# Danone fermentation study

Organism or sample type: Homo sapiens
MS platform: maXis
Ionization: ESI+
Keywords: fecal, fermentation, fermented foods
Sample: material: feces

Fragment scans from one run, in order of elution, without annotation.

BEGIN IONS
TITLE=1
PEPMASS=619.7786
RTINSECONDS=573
81.0309 57
99.0804 44
117.0907 64
157.1177 37
175.1333 89
186.1267 52
233.1749 39
244.1639 29
247.8275 86
273.1890 29
302.2064 52
331.2268 35
371.2436 25
389.2505 29
409.2658 59
409.7704 49
429.2872 27
438.2841 72
438.7877 39
447.2897 100
467.3145 51
467.8171 54
496.3335 51
505.3374 46
563.3756 48
603.4123 26
617.3941 27
617.9043 31
END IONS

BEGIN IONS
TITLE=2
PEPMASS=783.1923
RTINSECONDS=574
99.0787 13
117.0917 14
157.1268 31
186.1242 21
233.1821 22
261.1738 14
293.1935 14
337.1042 17
351.2199 14
380.2492 16
387.2308 16
429.2815 17
438.2842 18
445.2335 13
447.2944 15
467.3260 22
497.3398 15
505.3367 18
568.3786 20
776.5418 14
779.3340 16
779.5246 22
779.8842 15
780.9057 15
781.0294 19
781.2094 34
781.5317 23
783.2011 100
END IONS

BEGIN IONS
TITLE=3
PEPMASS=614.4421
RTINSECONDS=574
81.0305 22
99.0792 41
101.0958 24
108.0859 88
115.0764 25
117.0908 100
137.1060 25
157.1250 34
166.1273 47
175.1332 59
176.7922 31
186.1241 38
195.1495 30
195.8041 46
215.1518 76
233.1750 57
262.1965 29
273.1870 21
291.2115 31
302.2097 41
331.2345 22
389.2528 30
447.2838 19
505.3333 35
611.3856 56
611.8990 22
612.4178 35
612.9133 23
END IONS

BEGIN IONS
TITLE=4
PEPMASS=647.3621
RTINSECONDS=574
97.0653 2
100.0888 2
157.1220 4
174.0709 3
199.9886 3
206.1404 3
233.2778 3
247.8284 3
252.8636 3
278.8241 3
295.0246 2
308.8124 4
310.1870 2
313.2018 2
335.1832 2
336.7201 3
337.1046 100
338.1069 15
340.2251 3
407.2551 3
425.3312 2
483.2622 2
542.8282 3
600.5788 3
626.9673 2
645.4695 3
647.3628 49
END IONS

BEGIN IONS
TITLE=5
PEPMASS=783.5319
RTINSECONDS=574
81.0290 7
87.0442 9
117.0909 18
157.1243 6
175.1308 9
186.1257 6
203.1267 5
304.2254 5
316.1971 5
343.9300 5
423.2629 6
447.2882 7
467.3082 8
496.3288 5
563.3890 5
612.3978 7
737.5187 5
762.5319 5
768.4977 4
779.5238 4
780.8723 4
781.1929 9
781.4619 7
781.5595 12
781.8752 15
783.5388 100
END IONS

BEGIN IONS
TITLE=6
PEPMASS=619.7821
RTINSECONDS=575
81.0306 30
87.0431 31
99.0815 58
115.0781 33
117.0908 39
157.1181 28
186.1254 75
215.1453 54
228.8206 80
233.1743 58
244.1623 34
247.8303 100
267.1787 68
273.1880 70
302.2096 38
313.1958 37
325.2189 29
380.2465 65
389.2499 48
409.2701 57
409.7701 31
438.2910 44
447.2950 79
467.3075 39
516.3450 36
545.3629 30
563.3854 32
617.4048 37
END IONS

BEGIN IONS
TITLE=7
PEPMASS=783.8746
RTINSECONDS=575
81.0310 5
87.0433 8
117.0849 5
200.1170 5
233.1730 6
235.1626 6
244.1686 6
319.1988 5
351.2306 6
438.2814 5
445.2307 4
525.3497 5
559.3547 5
621.4399 6
641.9385 4
723.1684 4
725.1577 6
728.4947 4
767.5276 6
781.2119 6
781.5436 25
781.8742 23
782.2283 22
783.8705 100
END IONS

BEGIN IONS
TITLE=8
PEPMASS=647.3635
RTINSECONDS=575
110.9146 2
157.1217 2
222.1382 3
233.1748 2
245.0827 2
254.9580 3
336.9913 2
337.0284 5
337.1058 100
338.1075 6
380.1854 3
408.2609 3
429.2914 2
446.9977 2
481.2670 2
481.7108 3
568.3087 2
614.7380 3
628.7597 4
629.0892 2
632.4565 2
633.4238 3
641.0622 2
644.0803 3
644.4870 3
645.4998 3
647.3657 40
END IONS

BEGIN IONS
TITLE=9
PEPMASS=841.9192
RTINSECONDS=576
87.0431 14
99.0783 9
175.1325 14
233.1758 9
293.2036 9
325.2144 7
337.1014 26
467.3159 6
505.3444 8
554.3765 11
554.8775 9
563.3729 7
583.8834 14
611.9215 7
782.8420 7
783.1744 8
783.5358 24
783.8644 11
784.2026 10
784.5482 10
834.9297 8
835.2725 9
838.6110 7
839.6025 8
839.6950 6
839.9387 29
840.2661 46
841.9178 100
END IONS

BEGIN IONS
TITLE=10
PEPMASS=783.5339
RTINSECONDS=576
87.0419 8
99.0780 5
117.0920 10
157.1264 8
175.1357 9
233.1747 10
315.1965 5
337.1001 6
389.2527 9
438.2850 6
467.3145 6
475.2815 5
505.3303 5
564.3790 5
617.0478 5
641.4395 5
693.9766 6
767.8646 6
770.9907 5
776.2097 5
779.5042 9
780.5739 9
780.8781 5
781.2021 11
781.5414 16
781.6261 5
781.8763 22
783.5304 100
END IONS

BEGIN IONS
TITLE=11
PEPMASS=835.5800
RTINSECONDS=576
99.0793 25
101.0944 11
117.0895 20
157.1240 13
175.1329 10
186.1277 9
215.1657 7
233.1759 15
344.9072 7
409.2672 7
438.2859 10
447.2945 10
467.3095 9
496.3344 9
505.3354 7
554.3676 13
612.4171 10
621.4171 13
641.9396 10
679.4617 9
782.8544 8
783.2052 12
783.5383 9
783.8766 10
833.0878 16
833.1248 13
833.5910 11
835.5760 100
END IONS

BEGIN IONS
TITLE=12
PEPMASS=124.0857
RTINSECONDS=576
82.0659 2
116.9704 2
124.0864 100
END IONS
